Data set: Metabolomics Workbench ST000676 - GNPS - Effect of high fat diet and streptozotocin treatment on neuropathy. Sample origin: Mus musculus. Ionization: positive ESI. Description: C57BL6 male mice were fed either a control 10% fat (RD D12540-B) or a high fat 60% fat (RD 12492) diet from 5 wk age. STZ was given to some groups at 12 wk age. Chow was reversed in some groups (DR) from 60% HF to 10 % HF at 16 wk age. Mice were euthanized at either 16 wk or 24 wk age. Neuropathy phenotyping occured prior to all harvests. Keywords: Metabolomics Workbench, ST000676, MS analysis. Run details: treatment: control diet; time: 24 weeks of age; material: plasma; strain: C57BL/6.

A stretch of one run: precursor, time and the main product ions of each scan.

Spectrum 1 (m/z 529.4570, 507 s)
MAIN PEAKS: 529.464 / 259.168 / 221.114
OTHER PEAKS: 165.054 / 203.106 / 473.398 / 147.046 / 251.147 / 139.119 / 512.475 / 277.180 / 57.074 / 235.170 / 473.382 / 102.124 / 277.197 / 59.061

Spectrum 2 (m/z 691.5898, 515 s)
MAIN PEAKS: 413.267 / 301.140 / 691.583

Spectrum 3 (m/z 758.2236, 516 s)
MAIN PEAKS: 758.223
OTHER PEAKS: 281.050 / 503.107 / 429.087 / 341.017 / 184.071 / 415.037 / 355.068 / 221.084 / 147.065 / 207.031 / 326.967 / 295.101 / 741.201 / 369.114 / 755.804

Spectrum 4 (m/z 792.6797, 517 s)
MAIN PEAKS: 792.668
OTHER PEAKS: 310.308 / 493.387 / 385.274 / 603.537 / 519.407 / 491.371 / 577.520 / 607.574 / 88.112 / 495.408 / 641.565 / 790.128 / 774.550 / 467.377 / 495.388 / 184.071 / 757.603 / 607.539

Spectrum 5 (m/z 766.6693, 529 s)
MAIN PEAKS: 766.668
OTHER PEAKS: 88.112 / 581.537 / 580.545 / 749.506 / 308.297 / 282.276 / 579.544 / 706.509 / 748.521

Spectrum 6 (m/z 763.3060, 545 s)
MAIN PEAKS: 616.177
OTHER PEAKS: 763.300 / 703.274

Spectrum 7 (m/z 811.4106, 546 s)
MAIN PEAKS: 811.408 / 709.382
OTHER PEAKS: 184.073 / 752.526

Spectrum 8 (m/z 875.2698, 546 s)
MAIN PEAKS: 875.270 / 184.073
OTHER PEAKS: 788.603 / 185.076 / 787.607 / 59.062 / 872.934 / 808.442 / 787.577 / 872.961 / 788.669 / 760.599 / 743.499

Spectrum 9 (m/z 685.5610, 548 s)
MAIN PEAKS: 685.559 / 468.413
OTHER PEAKS: 440.383 / 467.411 / 439.379 / 369.354 / 317.211 / 496.448 / 617.179 / 495.439 / 412.351 / 411.338 / 668.604

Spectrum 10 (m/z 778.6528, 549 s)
MAIN PEAKS: 778.656 / 743.618
OTHER PEAKS: 473.330 / 617.183 / 761.631 / 221.049 / 725.616 / 616.176 / 461.293 / 491.334 / 237.040 / 713.578 / 489.324

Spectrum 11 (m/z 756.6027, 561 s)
MAIN PEAKS: 756.610
OTHER PEAKS: 696.584 / 337.243 / 184.073 / 397.296

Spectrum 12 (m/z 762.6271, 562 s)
MAIN PEAKS: 680.623 / 465.394
OTHER PEAKS: 463.377 / 601.520 / 573.487 / 491.409 / 702.607 / 489.398 / 745.636 / 467.408 / 575.504

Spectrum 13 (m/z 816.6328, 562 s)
MAIN PEAKS: 756.609
OTHER PEAKS: 696.590 / 754.553 / 758.577 / 184.073 / 337.246 / 765.516 / 680.623 / 757.614 / 782.574 / 714.588

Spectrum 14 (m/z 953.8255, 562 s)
MAIN PEAKS: 640.631 / 675.667 / 279.159
OTHER PEAKS: 205.086 / 360.353 / 149.022 / 59.061 / 871.745

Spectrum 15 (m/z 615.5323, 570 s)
MAIN PEAKS: 615.533
OTHER PEAKS: 557.168 / 556.170 / 580.558 / 282.019 / 337.231 / 557.148

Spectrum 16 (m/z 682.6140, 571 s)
MAIN PEAKS: 682.619 / 367.336
OTHER PEAKS: 665.584 / 385.347 / 647.579 / 665.459 / 370.354 / 369.354 / 371.355

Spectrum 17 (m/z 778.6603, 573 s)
MAIN PEAKS: 778.660 / 743.623
OTHER PEAKS: 473.331 / 761.634 / 221.048 / 461.294 / 491.341 / 725.605 / 237.043 / 617.181 / 725.632 / 193.017 / 579.537

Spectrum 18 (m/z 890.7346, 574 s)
MAIN PEAKS: 591.499 / 617.515 / 873.747 / 577.519 / 593.512 / 575.501
OTHER PEAKS: 595.470 / 571.472 / 603.536 / 619.522 / 855.738 / 597.495 / 619.470 / 619.547

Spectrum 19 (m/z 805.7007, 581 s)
MAIN PEAKS: 805.706 / 414.268 / 413.266 / 415.274
OTHER PEAKS: 743.461 / 622.490 / 59.062 / 787.773 / 745.499 / 787.592 / 723.661 / 746.489 / 745.437 / 787.745 / 743.433 / 184.072 / 770.794 / 769.618

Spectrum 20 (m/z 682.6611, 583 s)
MAIN PEAKS: 647.636 / 665.646 / 369.351 / 341.304
OTHER PEAKS: 665.457 / 313.269 / 339.293 / 609.389 / 370.354 / 665.496 / 367.345 / 367.310

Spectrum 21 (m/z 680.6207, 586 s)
MAIN PEAKS: 680.623 / 663.453
OTHER PEAKS: 607.391 / 551.330 / 495.264 / 369.352

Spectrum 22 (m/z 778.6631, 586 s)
MAIN PEAKS: 743.624 / 473.329
OTHER PEAKS: 481.424 / 505.429 / 221.047 / 479.408 / 761.637 / 575.501 / 577.519 / 507.438 / 725.615 / 491.342 / 561.483 / 519.437 / 533.452 / 461.295 / 589.526 / 237.043 / 522.524 / 521.453 / 523.476 / 493.425 / 760.652 / 535.481 / 489.329

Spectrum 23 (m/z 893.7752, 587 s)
MAIN PEAKS: 876.718 / 574.493 / 598.491 / 573.488 / 596.476 / 622.490 / 572.476 / 597.486
OTHER PEAKS: 620.534 / 595.472 / 571.472 / 621.488 / 858.711 / 594.518 / 578.526 / 600.511 / 593.512 / 828.667 / 311.256 / 619.530 / 577.519 / 337.274 / 599.507 / 285.220 / 548.474 / 576.507

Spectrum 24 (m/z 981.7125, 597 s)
MAIN PEAKS: 899.708
OTHER PEAKS: 923.716 / 823.677 / 445.368 / 429.373

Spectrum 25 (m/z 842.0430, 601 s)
MAIN PEAKS: 575.489 / 184.072 / 577.512 / 543.454 / 523.478 / 784.579 / 825.716 / 781.682 / 782.156
OTHER PEAKS: 547.452 / 783.575 / 599.491 / 575.523 / 102.124

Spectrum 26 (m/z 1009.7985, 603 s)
MAIN PEAKS: 1009.806
OTHER PEAKS: 927.731 / 875.716 / 965.717 / 951.765 / 949.706 / 949.746 / 663.507 / 851.710 / 59.061 / 661.468 / 926.736 / 951.709 / 875.759 / 325.207 / 349.210 / 661.497 / 851.748 / 949.791 / 965.752 / 951.785 / 687.465 / 951.665 / 951.728 / 184.074 / 639.491 / 965.668 / 956.670

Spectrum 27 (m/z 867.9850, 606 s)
MAIN PEAKS: 564.800 / 563.798 / 612.888 / 611.870 / 565.812
OTHER PEAKS: 578.517 / 580.527 / 611.898 / 88.112 / 523.479 / 565.838 / 562.779 / 552.500 / 565.792 / 851.674 / 837.715 / 577.502 / 799.672 / 799.705 / 595.484 / 257.195 / 523.464 / 613.918 / 610.874 / 579.558 / 578.552 / 573.502 / 563.835

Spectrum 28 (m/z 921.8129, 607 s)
MAIN PEAKS: 576.506 / 575.502 / 904.749 / 648.507 / 650.523 / 624.507
OTHER PEAKS: 622.491 / 649.519 / 623.505 / 647.503 / 311.239 / 621.488 / 574.490 / 600.506 / 312.242 / 602.521 / 918.831 / 573.487 / 293.226 / 599.499 / 886.739 / 339.287 / 313.272 / 601.521 / 294.229 / 337.272 / 626.519

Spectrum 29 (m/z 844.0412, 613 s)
MAIN PEAKS: 571.464 / 756.559 / 573.485 / 547.466 / 547.484 / 184.072 / 577.523

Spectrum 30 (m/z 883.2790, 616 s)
MAIN PEAKS: 883.277
OTHER PEAKS: 578.820 / 579.820 / 580.834 / 610.876 / 611.883 / 612.883 / 581.825 / 600.505 / 577.815 / 613.883 / 602.530 / 601.512 / 600.487 / 864.760 / 612.909 / 599.493 / 865.820 / 526.469 / 782.570 / 609.861 / 599.516 / 609.891

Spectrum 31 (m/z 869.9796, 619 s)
MAIN PEAKS: 782.568 / 782.540 / 597.478
OTHER PEAKS: 596.492 / 577.524 / 571.474 / 88.118 / 811.674 / 601.502 / 575.505 / 853.699 / 523.470 / 782.598 / 599.472 / 781.806 / 548.481 / 184.070

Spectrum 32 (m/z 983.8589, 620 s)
MAIN PEAKS: 102.127 / 901.730
OTHER PEAKS: 103.086 / 103.131

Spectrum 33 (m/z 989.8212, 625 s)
MAIN PEAKS: 929.722 / 989.830
OTHER PEAKS: 88.112 / 930.717 / 930.778 / 907.756 / 931.774

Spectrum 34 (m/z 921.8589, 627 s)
MAIN PEAKS: 921.854 / 616.901 / 615.898 / 614.896
OTHER PEAKS: 617.904 / 613.892 / 88.112 / 633.865 / 577.517 / 612.883 / 575.499 / 601.517 / 634.871 / 603.533 / 853.730 / 89.115

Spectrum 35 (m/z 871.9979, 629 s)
MAIN PEAKS: 575.488 / 601.525 / 784.585 / 574.485 / 573.477 / 784.553 / 263.229 / 598.508
OTHER PEAKS: 600.512 / 599.527 / 588.584 / 577.529 / 575.514 / 854.759 / 576.494 / 576.527 / 571.455 / 551.477 / 184.074 / 311.263 / 599.482 / 599.503 / 577.505 / 173.119

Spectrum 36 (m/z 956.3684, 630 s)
MAIN PEAKS: 956.363
OTHER PEAKS: 59.062

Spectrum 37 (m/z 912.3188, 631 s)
MAIN PEAKS: 912.317
OTHER PEAKS: 608.863 / 609.866 / 607.854 / 610.869 / 611.877 / 612.883 / 591.533 / 613.891 / 894.869 / 895.781 / 606.848 / 589.515 / 625.515 / 639.530 / 613.518

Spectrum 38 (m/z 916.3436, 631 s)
MAIN PEAKS: 916.340 / 611.879 / 612.886 / 613.892
OTHER PEAKS: 610.874 / 614.896

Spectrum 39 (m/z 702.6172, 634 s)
MAIN PEAKS: 383.368 / 702.624 / 381.353
OTHER PEAKS: 369.354 / 685.603

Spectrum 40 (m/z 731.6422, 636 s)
MAIN PEAKS: 731.642
OTHER PEAKS: 385.376 / 384.372 / 59.062 / 383.369 / 386.376 / 191.174 / 184.070 / 370.350 / 190.168

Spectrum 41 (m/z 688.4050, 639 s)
MAIN PEAKS: 369.354
OTHER PEAKS: 369.339 / 295.224 / 280.166 / 150.023 / 393.291 / 167.035 / 233.222 / 279.155 / 149.022 / 483.373 / 113.143 / 327.245

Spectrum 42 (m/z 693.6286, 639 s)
MAIN PEAKS: 371.359 / 370.355 / 693.632 / 372.362 / 369.351
OTHER PEAKS: 676.600

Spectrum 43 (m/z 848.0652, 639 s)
MAIN PEAKS: 575.497 / 574.493 / 576.500 / 577.509 / 549.514 / 550.490 / 760.603 / 551.501 / 549.490 / 575.539 / 551.529
OTHER PEAKS: 548.477 / 830.735 / 760.586 / 339.295 / 603.515 / 602.530 / 575.519 / 550.507 / 547.463 / 184.075 / 548.497 / 577.545 / 552.515

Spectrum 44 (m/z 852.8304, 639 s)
MAIN PEAKS: 579.528 / 578.524 / 553.512 / 552.508 / 577.521
OTHER PEAKS: 551.502 / 550.492

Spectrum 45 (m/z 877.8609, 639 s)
MAIN PEAKS: 578.522 / 604.538 / 577.518 / 603.534
OTHER PEAKS: 860.781 / 576.508 / 580.534 / 575.505 / 579.533 / 606.550 / 605.556 / 875.009 / 265.253 / 266.257 / 580.101 / 550.493

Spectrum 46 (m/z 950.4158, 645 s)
MAIN PEAKS: 950.410 / 645.949
OTHER PEAKS: 613.892 / 644.944 / 646.953 / 614.896

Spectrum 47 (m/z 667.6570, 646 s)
MAIN PEAKS: 370.355 / 369.351
OTHER PEAKS: 161.132 / 147.116 / 243.211 / 135.116

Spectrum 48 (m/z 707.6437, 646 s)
MAIN PEAKS: 707.647
OTHER PEAKS: 384.368 / 385.367 / 59.063 / 386.380 / 385.391 / 383.353 / 630.535 / 386.364 / 383.380 / 690.730 / 592.591 / 219.202 / 385.407 / 203.179 / 672.394 / 648.158 / 81.067 / 690.604

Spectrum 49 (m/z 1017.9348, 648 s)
MAIN PEAKS: 1017.941 / 369.353
OTHER PEAKS: 959.808 / 737.698 / 647.580 / 935.795 / 649.596

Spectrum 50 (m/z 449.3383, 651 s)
MAIN PEAKS: 449.336 / 59.062
OTHER PEAKS: 88.115 / 231.196 / 149.027

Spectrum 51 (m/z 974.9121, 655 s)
MAIN PEAKS: 974.911 / 873.780
OTHER PEAKS: 88.113 / 872.778 / 369.350
